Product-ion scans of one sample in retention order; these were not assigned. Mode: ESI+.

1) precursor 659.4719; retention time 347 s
75.0355 (1)
117.0853 (1)
133.0802 (2)
171.1354 (1)
175.1318 (1)
186.1182 (1)
221.1801 (1)
227.2003 (1)
228.2872 (1)
233.1725 (1)
244.1681 (1)
267.1751 (1)
302.2106 (1)
305.8771 (1)
312.2953 (1)
337.1018 (1)
339.3345 (1)
379.2346 (1)
400.2527 (1)
409.2665 (1)
410.2643 (1)
438.2817 (2)
438.7844 (1)
467.3119 (2)
467.8051 (1)
496.3233 (1)
505.3398 (1)
553.3641 (1)
603.9169 (1)
621.4220 (1)
656.4247 (2)
656.4865 (1)
656.9260 (1)
657.3467 (1)
657.4908 (6)
659.4717 (100)

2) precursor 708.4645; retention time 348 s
89.0540 (3)
117.0849 (1)
133.0816 (2)
144.0764 (1)
166.0838 (1)
175.1321 (1)
177.1082 (1)
183.1719 (1)
188.1015 (1)
210.1131 (1)
221.1370 (1)
227.1998 (13)
228.2034 (3)
232.1262 (1)
254.1379 (1)
265.1694 (1)
283.1713 (1)
336.2545 (1)
341.3369 (1)
365.1420 (1)
697.4741 (1)
697.9775 (1)
705.4377 (11)
705.9451 (11)
705.9816 (10)
706.4465 (5)
706.4863 (7)
708.4629 (100)

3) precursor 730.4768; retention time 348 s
89.0536 (3)
133.0837 (5)
144.0720 (1)
166.0872 (2)
177.1117 (1)
183.1723 (2)
199.1673 (3)
227.2001 (31)
228.2021 (6)
255.2305 (2)
331.1779 (1)
719.9854 (2)
727.4523 (42)
727.9554 (36)
728.4558 (19)
728.9589 (7)
730.4764 (100)

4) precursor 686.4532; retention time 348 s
85.0945 (1)
89.0539 (4)
115.0711 (1)
117.0883 (2)
133.0826 (4)
157.0997 (1)
166.0892 (1)
175.1310 (2)
177.1099 (3)
185.1147 (1)
186.1211 (3)
199.1230 (1)
215.1421 (2)
221.1381 (3)
227.1988 (6)
228.2035 (2)
232.1269 (1)
233.1758 (1)
243.1489 (2)
244.1665 (2)
265.1664 (1)
331.2237 (1)
341.3434 (1)
371.2371 (1)
377.2112 (1)
447.2947 (2)
505.3374 (2)
563.3798 (1)
675.4631 (2)
675.9629 (2)
683.4265 (7)
683.9319 (5)
683.9725 (6)
684.2473 (1)
684.4706 (7)
686.4495 (100)

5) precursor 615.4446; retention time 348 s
99.0775 (1)
153.0527 (1)
162.0848 (1)
175.1316 (1)
187.1122 (1)
199.1625 (1)
211.1301 (1)
211.2065 (1)
212.9087 (1)
221.1425 (1)
227.1998 (1)
249.1492 (1)
255.2395 (1)
283.2635 (1)
313.2947 (1)
339.3190 (1)
361.1953 (1)
391.2073 (1)
411.9780 (1)
424.3801 (1)
428.3527 (1)
447.4116 (1)
472.3553 (1)
482.3485 (1)
577.4799 (1)
612.2812 (1)
612.3918 (4)
612.8954 (5)
613.0417 (1)
613.2787 (1)
613.4030 (6)
613.4611 (7)
613.5042 (1)
613.8987 (1)
615.4437 (100)

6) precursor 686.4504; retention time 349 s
89.0548 (3)
117.0862 (2)
133.0823 (4)
157.1009 (1)
157.1192 (1)
166.0873 (1)
175.1310 (1)
177.1102 (3)
185.1145 (1)
186.1204 (3)
188.0982 (1)
210.1152 (1)
215.1432 (2)
221.1355 (1)
227.1992 (8)
228.2008 (1)
232.1278 (1)
233.1765 (1)
244.1658 (2)
265.1632 (1)
273.1861 (1)
302.2116 (1)
375.2021 (1)
389.2557 (1)
447.2969 (1)
505.3412 (1)
563.3805 (1)
675.4599 (1)
675.9590 (2)
676.4640 (1)
683.4270 (6)
683.5081 (1)
683.9722 (12)
684.4329 (4)
684.4752 (8)
686.4501 (100)

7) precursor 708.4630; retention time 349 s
89.0525 (1)
117.0861 (1)
124.0745 (1)
133.0829 (4)
144.0779 (1)
155.0639 (1)
166.0847 (2)
177.1099 (3)
183.1717 (2)
188.1004 (2)
199.1667 (1)
210.1130 (2)
221.1377 (1)
227.1996 (22)
228.2018 (4)
243.1224 (1)
255.2274 (1)
260.2357 (1)
269.1400 (1)
287.1423 (2)
291.2183 (1)
331.1701 (1)
341.3410 (1)
365.1346 (7)
419.2208 (1)
532.4784 (1)
675.4592 (2)
675.9614 (1)
697.4653 (2)
697.9763 (1)
705.4397 (27)
705.9424 (19)
706.4443 (12)
706.4764 (8)
706.9449 (5)
708.4639 (100)

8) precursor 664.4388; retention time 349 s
85.0958 (1)
87.0361 (1)
89.0551 (3)
117.0874 (2)
133.0823 (5)
144.0730 (1)
155.0944 (1)
166.0842 (1)
175.1334 (1)
177.1101 (2)
183.1719 (1)
188.0992 (1)
221.1368 (3)
227.2014 (5)
228.2051 (1)
243.1491 (2)
244.1615 (1)
265.1638 (1)
287.1516 (1)
298.1700 (1)
336.2540 (1)
341.3397 (1)
507.2730 (1)
539.3304 (1)
653.4435 (2)
653.9458 (2)
654.4435 (1)
661.4153 (2)
661.4888 (1)
661.9586 (10)
662.4594 (8)
664.4366 (100)

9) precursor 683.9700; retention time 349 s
81.0234 (10)
89.0542 (13)
99.0754 (10)
117.0850 (10)
133.0815 (45)
144.0746 (16)
166.0902 (9)
177.1096 (26)
178.1163 (9)
183.1714 (10)
185.1145 (12)
188.1004 (10)
199.1665 (12)
215.1422 (13)
227.1989 (91)
228.1996 (29)
229.2061 (9)
233.1797 (11)
287.1495 (9)
295.0003 (10)
311.2906 (8)
313.0224 (10)
337.1089 (15)
365.1306 (24)
366.1397 (15)
367.1408 (14)
447.3058 (12)
505.3382 (12)
563.3769 (10)
653.4489 (16)
673.4785 (13)
675.4608 (13)
675.9847 (13)
681.4966 (24)
683.9695 (100)

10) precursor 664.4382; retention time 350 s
89.0547 (2)
117.0867 (1)
133.0809 (2)
144.0737 (1)
155.0998 (1)
166.0865 (2)
175.1315 (1)
177.1108 (2)
188.1018 (1)
199.1293 (1)
210.1136 (1)
219.1248 (1)
221.1346 (2)
227.2005 (4)
228.2052 (1)
232.1280 (1)
243.1560 (1)
247.8327 (1)
254.1460 (1)
255.2296 (1)
287.1519 (1)
358.2661 (1)
653.4463 (1)
653.9498 (2)
654.4421 (1)
661.4151 (2)
661.4853 (1)
661.9593 (10)
662.4599 (8)
664.4375 (100)

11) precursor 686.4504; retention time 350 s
81.0270 (2)
89.0549 (3)
117.0882 (2)
133.0797 (3)
156.0909 (2)
157.1188 (2)
166.0856 (3)
175.1318 (3)
177.1138 (2)
185.1144 (2)
186.1208 (5)
199.1224 (1)
214.1382 (2)
215.1448 (2)
227.1999 (16)
228.2015 (4)
233.1752 (2)
243.1498 (2)
244.1677 (3)
273.1846 (2)
302.2060 (2)
360.2458 (1)
385.3650 (1)
387.2366 (1)
447.2907 (2)
505.3303 (2)
653.9507 (2)
675.4506 (1)
679.4617 (1)
683.4281 (17)
683.9286 (13)
683.9707 (11)
684.4293 (9)
684.4731 (7)
684.9297 (3)
686.4496 (100)

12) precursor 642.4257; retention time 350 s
85.0934 (1)
87.0374 (1)
89.0536 (2)
108.0831 (3)
115.0696 (1)
117.0877 (3)
133.0818 (4)
137.0993 (1)
144.0754 (1)
155.0972 (1)
166.0891 (1)
175.1272 (1)
177.1118 (4)
188.1038 (1)
210.1140 (1)
221.1393 (1)
227.1984 (2)
233.1721 (2)
243.1531 (1)
265.1616 (1)
341.3402 (1)
369.2234 (1)
377.2178 (1)
402.2939 (1)
609.4198 (1)
623.5026 (1)
625.4739 (1)
626.4646 (1)
631.4326 (2)
631.9305 (1)
632.4419 (1)
639.4363 (1)
639.9468 (6)
640.4464 (4)
640.7285 (1)
642.4239 (100)

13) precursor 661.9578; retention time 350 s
89.0534 (39)
99.0753 (13)
117.0863 (23)
133.0819 (43)
166.0873 (22)
175.1318 (21)
177.1086 (32)
186.1241 (30)
210.1168 (13)
227.2008 (75)
228.2004 (9)
233.1717 (12)
247.8279 (16)
254.1405 (12)
265.1599 (10)
267.1734 (19)
276.1538 (13)
409.2630 (19)
438.2896 (10)
467.3112 (19)
471.3236 (10)
496.3319 (16)
525.3480 (13)
525.8398 (10)
554.3795 (11)
631.9323 (12)
653.4545 (25)
653.9509 (22)
654.4446 (11)
658.4261 (15)
658.4919 (16)
659.4659 (25)
659.4908 (28)
661.9609 (100)

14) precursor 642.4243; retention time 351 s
87.0380 (1)
89.0550 (3)
97.0953 (1)
99.0765 (1)
99.1110 (1)
101.0896 (1)
115.0711 (1)
117.0860 (3)
133.0819 (2)
137.1036 (1)
144.0741 (2)
166.0867 (1)
166.1262 (1)
175.1305 (3)
177.1096 (1)
199.1242 (1)
221.1410 (1)
227.1958 (1)
233.1740 (2)
254.1390 (1)
265.1611 (1)
287.1459 (1)
297.3112 (1)
325.2086 (1)
341.3378 (1)
407.2979 (1)
421.2400 (1)
483.2822 (1)
505.2916 (1)
631.4359 (2)
631.9373 (2)
632.4313 (1)
639.4321 (1)
639.9429 (7)
640.4478 (5)
642.4238 (100)

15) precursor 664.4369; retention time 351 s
89.0537 (2)
95.0812 (1)
108.0834 (2)
113.1272 (1)
117.0866 (1)
133.0822 (4)
144.0755 (3)
166.0871 (2)
175.1241 (2)
177.1076 (1)
178.1170 (1)
188.0960 (1)
215.1426 (1)
227.2013 (10)
228.2084 (1)
244.1663 (1)
247.8291 (2)
292.2266 (1)
311.2945 (1)
321.1827 (1)
331.2135 (1)
351.2295 (1)
371.2406 (1)
438.7785 (1)
622.4248 (1)
631.4286 (1)
653.4449 (2)
653.9503 (1)
661.4140 (12)
661.4755 (3)
661.9160 (7)
661.9597 (9)
662.4625 (7)
664.4383 (100)

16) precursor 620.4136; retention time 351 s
89.0542 (3)
133.0827 (3)
177.1097 (2)
227.9273 (2)
229.9203 (1)
232.1310 (2)
245.9349 (3)
246.9195 (1)
247.9330 (2)
248.9162 (1)
267.9373 (2)
269.9362 (1)
274.9295 (1)
287.9445 (2)
289.9440 (3)
290.9277 (2)
329.9556 (2)
331.9536 (4)
333.9494 (2)
349.9641 (1)
351.9593 (2)
353.9483 (1)
393.9691 (5)
411.9793 (1)
413.9765 (3)
415.9703 (2)
455.9867 (4)
475.9935 (6)
477.9900 (10)
540.0045 (21)
541.0118 (2)
558.0157 (7)
609.9220 (1)
617.9304 (5)
618.4367 (3)
620.4113 (100)

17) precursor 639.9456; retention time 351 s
85.1000 (10)
89.0539 (22)
117.0892 (16)
133.0819 (38)
144.0737 (19)
149.0560 (8)
166.0903 (12)
177.1104 (30)
188.1000 (18)
199.1255 (7)
221.1377 (11)
227.1985 (29)
232.1349 (9)
233.1754 (11)
311.2871 (9)
325.1983 (11)
336.2545 (7)
377.2202 (8)
421.2433 (9)
436.3598 (9)
505.7937 (10)
525.2803 (8)
598.4016 (8)
609.9218 (11)
631.4315 (22)
631.9334 (25)
636.4116 (8)
636.4518 (8)
637.4477 (31)
638.4438 (17)
639.9471 (100)

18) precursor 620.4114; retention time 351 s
89.0546 (3)
133.0826 (3)
177.1113 (3)
188.1007 (1)
245.9347 (2)
246.9173 (1)
247.9337 (1)
267.9375 (2)
269.9341 (2)
274.9324 (1)
287.9445 (1)
288.9290 (1)
289.9424 (2)
290.9281 (1)
309.9534 (1)
311.9438 (2)
329.9601 (1)
331.9537 (3)
349.9649 (1)
351.9604 (3)
393.9719 (4)
413.9762 (2)
415.9704 (3)
455.9863 (3)
475.9946 (3)
477.9881 (5)
540.0044 (15)
541.0078 (2)
558.0145 (5)
609.4196 (2)
609.9228 (2)
617.4058 (1)
617.4611 (2)
617.9357 (6)
618.4380 (6)
620.4103 (100)

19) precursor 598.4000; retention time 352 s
89.0540 (3)
124.0748 (1)
133.0816 (3)
144.0772 (1)
146.0918 (1)
155.0945 (1)
155.1729 (1)
166.0889 (1)
168.1034 (1)
177.1098 (3)
188.1013 (1)
199.1262 (1)
221.1355 (2)
232.1271 (1)
265.1643 (1)
353.2073 (1)
461.2660 (1)
515.3855 (1)
547.0006 (1)
579.4386 (1)
587.9078 (1)
588.4113 (1)
595.3796 (1)
595.4539 (1)
595.9171 (3)
596.3698 (1)
596.4272 (2)
598.3973 (100)

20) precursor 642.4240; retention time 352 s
87.0381 (2)
89.0531 (2)
99.0739 (1)
108.0822 (3)
115.0708 (3)
117.0863 (8)
133.0802 (4)
137.1047 (3)
157.1207 (2)
166.1229 (1)
173.1144 (1)
175.1290 (7)
177.1082 (3)
181.1917 (1)
186.1214 (1)
195.1480 (2)
219.1287 (1)
221.1378 (1)
227.1974 (4)
233.1714 (3)
262.1983 (1)
291.2172 (2)
298.1749 (1)
313.2758 (1)
325.2076 (2)
341.3433 (1)
427.3449 (1)
467.3639 (2)
483.2801 (2)
631.4279 (1)
639.4072 (5)
639.4847 (2)
639.9473 (9)
640.3914 (1)
640.4498 (10)
642.4232 (100)

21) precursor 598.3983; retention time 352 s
89.0552 (2)
99.1114 (1)
123.1131 (1)
133.0824 (3)
134.0827 (1)
155.0918 (1)
166.0855 (1)
175.0919 (1)
177.1114 (3)
213.0059 (1)
233.1353 (1)
243.1529 (1)
254.1404 (1)
265.1662 (1)
293.1703 (1)
380.7731 (1)
423.3612 (1)
461.2700 (1)
565.8951 (1)
587.4033 (1)
587.9063 (1)
595.3724 (1)
595.4584 (1)
595.5997 (1)
595.9233 (3)
596.4186 (4)
598.3975 (100)

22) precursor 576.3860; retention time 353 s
87.0397 (1)
89.0544 (3)
102.0620 (2)
124.0727 (1)
133.0832 (4)
139.1394 (1)
144.0750 (1)
146.0929 (1)
155.0975 (1)
166.0866 (1)
167.0986 (1)
177.1113 (1)
221.1389 (2)
243.1536 (1)
254.1464 (1)
281.2523 (1)
298.1615 (1)
305.1811 (1)
337.1043 (1)
371.2282 (1)
397.2384 (1)
439.2574 (1)
543.3926 (1)
543.8765 (1)
565.3941 (1)
565.9022 (2)
566.9009 (1)
573.2834 (1)
573.3387 (1)
573.4077 (1)
573.9053 (1)
574.3793 (2)
574.4100 (2)
574.4527 (1)
574.8740 (1)
576.3853 (100)

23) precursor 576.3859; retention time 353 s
89.0532 (2)
133.0786 (1)
144.0717 (1)
166.0887 (1)
177.1103 (2)
188.1051 (1)
189.1119 (1)
199.1227 (1)
221.1361 (1)
232.1257 (1)
243.1540 (1)
265.1632 (1)
268.1449 (1)
276.1515 (1)
299.2547 (1)
337.1044 (1)
377.2165 (1)
421.2545 (1)
439.2514 (2)
525.2834 (1)
559.3864 (1)
565.3932 (1)
565.8928 (2)
566.9027 (1)
573.4012 (1)
573.9091 (2)
574.3661 (1)
574.4232 (2)
576.3848 (100)

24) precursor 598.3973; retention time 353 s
89.0526 (2)
133.0819 (1)
139.0736 (1)
144.0747 (3)
166.0954 (2)
177.1110 (2)
205.1405 (2)
210.1139 (1)
211.1151 (1)
221.1358 (3)
237.1312 (1)
254.1417 (3)
255.1545 (1)
273.2176 (1)
285.7294 (1)
293.2038 (2)
358.7748 (1)
421.2407 (1)
421.3471 (1)
439.3505 (1)
516.4099 (1)
557.1097 (1)
565.8924 (2)
570.3159 (1)
577.6528 (1)
578.5132 (2)
587.3902 (2)
594.9034 (1)
595.3445 (1)
595.3808 (2)
595.9123 (6)
596.4227 (4)
596.5001 (1)
598.3965 (100)

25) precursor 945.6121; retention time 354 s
171.1376 (1)
184.0683 (1)
199.1678 (3)
200.1716 (1)
227.1961 (2)
311.2045 (1)
337.0989 (1)
409.3391 (1)
432.4475 (1)
477.3215 (1)
489.3564 (1)
549.4421 (1)
628.9677 (1)
661.4047 (1)
728.4707 (1)
748.3873 (1)
774.4568 (1)
793.7188 (1)
897.3063 (1)
918.6567 (1)
941.0914 (1)
941.5783 (1)
941.6351 (2)
942.6166 (1)
942.6654 (1)
943.6331 (1)
945.6098 (100)

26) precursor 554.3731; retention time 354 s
89.0560 (2)
90.0576 (1)
117.0945 (1)
125.0930 (2)
133.0827 (4)
166.0999 (1)
177.1099 (2)
179.1384 (1)
210.1105 (1)
221.1344 (2)
239.2298 (1)
277.2138 (3)
278.2140 (2)
295.2283 (3)
296.2309 (1)
417.2439 (1)
421.2362 (1)
521.3742 (1)
521.8699 (1)
525.2819 (1)
543.3961 (2)
550.6375 (1)
551.3167 (2)
551.3460 (2)
551.3871 (2)
551.4374 (2)
551.6342 (14)
551.8862 (1)
551.9418 (1)
552.3502 (2)
552.3930 (3)
552.6337 (3)
552.8556 (1)
554.3715 (100)

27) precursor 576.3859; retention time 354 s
89.0540 (3)
89.0699 (2)
99.0810 (2)
133.0774 (3)
144.0698 (3)
153.1229 (3)
177.1100 (4)
179.1394 (2)
188.0541 (2)
188.1016 (2)
189.1099 (3)
189.1720 (3)
193.1557 (3)
217.1029 (2)
232.1319 (3)
259.2076 (3)
261.1117 (2)
264.2557 (2)
265.2622 (3)
271.2638 (3)
277.2179 (11)
279.2292 (4)
281.2440 (3)
292.2303 (2)
295.2318 (7)
299.2579 (6)
299.2930 (3)
337.1035 (3)
358.2735 (2)
390.0902 (2)
450.2639 (2)
484.3950 (2)
573.4006 (6)
573.7423 (2)
573.9210 (3)
576.3869 (100)

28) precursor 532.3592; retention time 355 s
102.0542 (1)
111.1106 (1)
133.0805 (2)
139.0685 (1)
149.0579 (1)
152.1208 (1)
155.1734 (1)
166.0754 (1)
199.1291 (1)
210.1157 (1)
219.0986 (1)
221.1368 (1)
249.0700 (2)
263.1314 (1)
283.1941 (1)
305.1234 (1)
361.2018 (4)
362.1966 (1)
417.2548 (6)
418.2490 (2)
437.2606 (1)
473.3147 (11)
474.3217 (4)
478.2455 (1)
495.2939 (1)
507.3826 (1)
507.8195 (1)
511.2552 (1)
518.9165 (1)
521.3718 (2)
521.8615 (2)
529.2769 (2)
530.2820 (2)
530.3439 (4)
530.8491 (2)
532.3557 (100)

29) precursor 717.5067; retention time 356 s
99.0735 (42)
101.0913 (27)
115.0688 (17)
117.0868 (100)
157.1007 (43)
175.1291 (41)
177.1162 (18)
185.1143 (30)
186.1208 (78)
206.1395 (20)
214.1356 (15)
215.1428 (61)
227.1971 (17)
233.1754 (41)
244.1661 (82)
255.2309 (13)
273.1876 (33)
302.2028 (16)
302.7106 (14)
331.2014 (32)
340.2358 (14)
367.2675 (14)
371.2411 (29)
389.2484 (61)
390.2519 (19)
447.2929 (37)
503.3211 (24)
505.3349 (34)
563.3752 (51)
564.3764 (13)
621.4150 (29)
679.4652 (26)
713.9572 (14)
714.5579 (19)
715.5302 (48)
717.5063 (22)

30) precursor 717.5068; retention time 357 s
81.0231 (20)
99.0771 (14)
101.0915 (13)
115.0731 (16)
117.0895 (57)
157.1008 (41)
175.1274 (38)
177.1201 (12)
185.1124 (21)
186.1209 (100)
187.1251 (20)
214.1364 (39)
215.1445 (43)
227.2008 (25)
233.1702 (31)
235.1621 (16)
244.1638 (46)
273.1853 (55)
302.2050 (28)
302.7099 (24)
331.2263 (14)
387.2318 (13)
389.2515 (22)
445.2818 (16)
447.2934 (52)
503.3172 (25)
505.3367 (27)
506.3422 (14)
561.3612 (18)
563.3752 (16)
564.3765 (13)
621.4283 (26)
679.4558 (33)
713.9600 (13)
714.4793 (18)
715.5287 (30)

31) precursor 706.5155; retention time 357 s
97.0604 (10)
99.0735 (17)
101.0912 (38)
108.0819 (30)
115.0704 (47)
117.0868 (86)
133.0824 (24)
137.1040 (29)
157.1179 (26)
166.1262 (65)
175.1306 (100)
176.1349 (25)
195.1472 (15)
204.1529 (72)
215.1633 (10)
224.1691 (12)
227.1960 (12)
231.1572 (14)
233.1764 (50)
234.1743 (12)
262.1951 (28)
291.2174 (37)
337.1080 (12)
365.1399 (38)
366.1358 (12)
425.3131 (14)
483.3568 (12)
484.3544 (11)
702.4539 (18)
702.9475 (37)
703.4551 (37)
703.5338 (24)
703.9494 (15)
704.4449 (21)
704.5075 (13)
704.7617 (15)

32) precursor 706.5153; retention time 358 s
87.0364 (20)
99.0741 (23)
101.0897 (15)
108.0819 (68)
115.0729 (33)
117.0859 (87)
137.1013 (56)
147.1153 (10)
157.1197 (30)
165.9919 (9)
167.0988 (9)
175.1324 (74)
195.1477 (27)
204.1507 (31)
227.1952 (12)
231.1620 (12)
233.1720 (86)
234.1787 (13)
253.1876 (10)
262.1959 (16)
291.2159 (35)
291.7176 (11)
320.2350 (10)
365.1351 (100)
367.2678 (16)
405.2851 (8)
425.3095 (20)
426.3144 (12)
541.3930 (9)
689.4991 (10)
702.9552 (79)
703.4480 (26)
703.5047 (19)
703.9570 (26)
704.4706 (20)
704.5171 (8)

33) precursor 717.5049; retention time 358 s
81.0251 (35)
87.0382 (24)
99.0761 (41)
117.0838 (57)
156.0933 (27)
157.1018 (89)
173.1126 (25)
175.1293 (100)
185.1103 (25)
186.1226 (71)
214.1362 (37)
215.1458 (80)
227.1987 (48)
233.1775 (62)
235.1593 (34)
243.1562 (45)
244.1649 (87)
273.1875 (93)
302.2042 (59)
331.2207 (36)
360.2482 (42)
389.2426 (42)
445.2794 (38)
447.2950 (43)
448.2991 (24)
563.3752 (40)
619.3989 (22)
621.4135 (33)
655.5302 (23)
679.4566 (49)
680.4599 (23)
713.4553 (24)
713.9775 (44)
714.5098 (39)
715.4821 (54)
715.5347 (74)

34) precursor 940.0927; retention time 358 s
89.0537 (5)
133.0826 (4)
155.0697 (2)
171.1376 (2)
177.1085 (8)
199.1701 (3)
221.1381 (4)
227.1986 (36)
228.2020 (8)
229.2037 (3)
239.1425 (2)
255.2319 (30)
255.2810 (2)
256.2371 (8)
283.2636 (3)
283.2987 (2)
375.2038 (2)
387.3245 (2)
415.2567 (2)
507.2737 (2)
597.3924 (2)
720.4469 (2)
811.1290 (3)
852.0407 (3)
852.5538 (2)
853.0249 (3)
906.5746 (2)
936.0875 (3)
936.6568 (2)
937.1058 (9)
937.6075 (10)
937.6868 (2)
938.0667 (2)
938.1190 (8)
938.5915 (2)
940.0865 (100)

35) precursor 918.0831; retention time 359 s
89.0552 (2)
117.0861 (2)
131.0655 (2)
133.0824 (11)
177.1098 (3)
227.1998 (63)
228.2021 (10)
255.2316 (42)
256.2355 (6)
269.1365 (2)
283.2625 (3)
507.2861 (3)
645.4073 (2)
830.0512 (2)
885.0789 (3)
913.6483 (2)
914.5998 (3)
914.6754 (4)
915.0891 (6)
915.5799 (8)
915.6461 (5)
916.0986 (5)
918.0743 (100)

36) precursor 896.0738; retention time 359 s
87.0353 (2)
89.0530 (6)
133.0827 (11)
141.0865 (2)
177.1113 (5)
199.1666 (4)
215.1419 (3)
221.1382 (3)
227.2002 (48)
228.2020 (6)
229.1971 (2)
255.2314 (71)
256.2345 (7)
271.2259 (3)
283.1696 (3)
287.1517 (3)
299.2511 (3)
327.1958 (2)
359.2817 (3)
375.2008 (3)
397.3813 (3)
557.3706 (3)
809.9911 (3)
863.0668 (3)
891.6213 (3)
892.0629 (4)
892.5472 (3)
892.5978 (4)
893.0808 (6)
893.5581 (8)
893.6420 (5)
893.8376 (2)
894.0820 (5)
894.2161 (3)
894.5380 (4)
896.0649 (100)

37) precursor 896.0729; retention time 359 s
89.0537 (5)
117.0877 (2)
133.0824 (6)
137.0538 (2)
175.0921 (2)
177.1089 (2)
195.1183 (2)
199.1676 (4)
227.1992 (52)
228.2037 (6)
229.2106 (3)
255.1966 (2)
255.2309 (31)
256.2333 (7)
257.2437 (2)
315.2645 (2)
327.1946 (2)
359.2820 (2)
376.2061 (2)
893.0681 (3)
893.5208 (2)
893.5771 (8)
893.6354 (3)
893.8998 (2)
894.0798 (5)
894.5499 (7)
896.0597 (100)

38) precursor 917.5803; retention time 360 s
89.0552 (2)
133.0802 (5)
177.1140 (1)
199.1700 (1)
201.1133 (1)
227.1999 (23)
228.2034 (6)
243.1196 (1)
255.2313 (24)
256.2344 (6)
257.2329 (2)
305.1604 (1)
311.3004 (1)
331.1725 (1)
353.2182 (1)
434.2774 (1)
503.3338 (1)
515.3577 (1)
531.3487 (1)
591.3834 (1)
603.3746 (1)
830.5438 (2)
875.0650 (1)
885.0721 (2)
886.0513 (1)
906.5696 (2)
907.5942 (2)
913.6465 (4)
914.5676 (1)
914.6611 (1)
915.0939 (8)
915.5934 (7)
915.6751 (4)
915.7736 (1)
916.0605 (3)
917.5721 (100)

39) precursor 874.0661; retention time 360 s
87.0374 (4)
115.0605 (4)
133.0829 (10)
137.0575 (4)
171.1355 (4)
175.0924 (6)
177.1120 (8)
186.1277 (6)
195.1259 (7)
199.1677 (6)
221.1326 (7)
227.1994 (94)
228.2062 (14)
255.2307 (100)
256.2324 (13)
287.1472 (6)
299.2565 (7)
313.1663 (4)
343.2897 (4)
345.2484 (4)
357.1884 (8)
365.1401 (5)
375.2015 (4)
432.3430 (4)
463.2625 (5)
493.3822 (4)
497.3449 (4)
553.3965 (4)
862.5509 (4)
870.0555 (4)
870.6268 (8)
871.0691 (20)
871.5704 (17)
871.6448 (26)
872.0779 (9)
872.5380 (14)

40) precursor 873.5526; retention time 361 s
87.0351 (1)
89.0540 (2)
133.0827 (5)
175.0950 (1)
177.1064 (2)
183.1730 (2)
199.1663 (1)
227.1989 (26)
228.2023 (3)
243.1172 (1)
255.2317 (21)
256.2327 (4)
257.2379 (1)
283.1756 (1)
283.2602 (2)
287.1427 (1)
311.2898 (1)
315.2555 (1)
331.1749 (1)
375.2008 (1)
423.3776 (1)
439.3669 (2)
507.2805 (1)
533.3671 (1)
707.4492 (1)
840.5313 (1)
841.5386 (1)
863.5569 (1)
869.5612 (1)
869.6288 (3)
870.6382 (1)
870.6752 (1)
871.0653 (4)
871.5727 (7)
871.6393 (4)
873.5446 (100)

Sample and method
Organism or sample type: Homo sapiens
MS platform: maXis
Clinical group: healthy
Material: skin
Title: DrugMetabolism
